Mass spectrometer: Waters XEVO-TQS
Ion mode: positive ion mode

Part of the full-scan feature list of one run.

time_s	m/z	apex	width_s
52	224.613	1.7e6	22
54	161.858	2.8e6	14
54	147.962	2.4e6	35
54	69.256	2.2e6	14
54	85.843	2.0e6	27
54	161.538	1.7e6	14
56	117.351	2.4e6	31
56	116.583	1.7e6	20
56	126.957	1.5e6	12
56	160.385	1.4e6	29
58	132.849	2.1e6	14
58	235.243	1.7e6	20
58	159.105	1.6e6	16
60	84.626	2.9e6	22
60	134.258	2.6e6	43
60	199.063	1.8e6	14
62	159.041	2.4e6	31
62	94.937	2.1e6	22
62	129.263	1.9e6	31
62	292.744	1.9e6	8
64	117.159	3.3e6	27
64	119.208	2.2e6	16
64	293.000	1.9e6	12
64	84.370	1.9e6	16
64	139.189	1.7e6	14
66	131.504	4.0e6	24
66	132.144	2.6e6	24
66	132.273	1.7e6	20
68	83.538	2.3e6	39
68	179.020	2.2e6	37
68	141.174	1.7e6	22
70	296.201	4.0e6	33
70	296.137	3.7e6	29
70	295.561	3.6e6	22
70	220.515	3.2e6	22
70	295.817	3.1e6	31
70	112.676	3.1e6	20
70	149.627	3.1e6	31
70	194.965	3.0e6	18
70	223.268	2.7e6	16
70	112.612	2.3e6	24
72	222.820	3.3e6	20
72	150.331	3.3e6	69
72	127.662	2.9e6	14
72	223.204	2.8e6	35
72	145.465	2.6e6	20
72	297.802	2.5e6	18
72	88.341	1.9e6	24
74	295.753	3.9e6	24
74	295.945	3.3e6	24
74	296.329	3.1e6	29
74	295.689	2.7e6	16
74	118.952	2.0e6	22
76	223.973	1.0e7	43
76	220.835	5.6e6	27
76	223.653	5.3e6	43
76	220.899	5.0e6	65
76	221.027	4.7e6	59
76	220.579	4.1e6	27
76	127.149	3.5e6	12
76	113.189	3.2e6	27
76	295.881	3.1e6	49
76	296.073	3.1e6	27
76	142.967	2.9e6	47
76	295.625	2.9e6	31
76	195.413	2.6e6	16
76	221.347	2.5e6	33
76	86.227	2.5e6	16
76	113.317	2.4e6	59
76	146.041	2.2e6	16
79	224.165	1.1e7	57
79	224.101	1.1e7	37
79	224.037	1.0e7	18
79	224.293	9.2e6	18
79	223.845	9.1e6	20
79	224.229	8.1e6	37
79	223.781	7.3e6	20
79	221.091	5.9e6	41
79	220.707	4.4e6	71
79	221.283	3.8e6	33
79	223.012	3.7e6	49
79	149.243	3.5e6	16
79	145.913	3.3e6	24
79	220.643	2.8e6	24
79	98.011	2.7e6	16
79	224.549	2.5e6	20
81	224.357	9.2e6	37
81	223.909	7.7e6	57
81	224.421	5.8e6	57
81	221.219	5.0e6	16
81	220.771	4.6e6	27
81	224.485	4.2e6	67
81	181.966	3.3e6	57
81	178.764	3.0e6	31
81	143.287	2.6e6	35
81	130.351	2.6e6	37
81	224.933	2.4e6	12
81	182.222	2.2e6	22
83	87.060	7.8e6	71
83	223.717	6.2e6	63
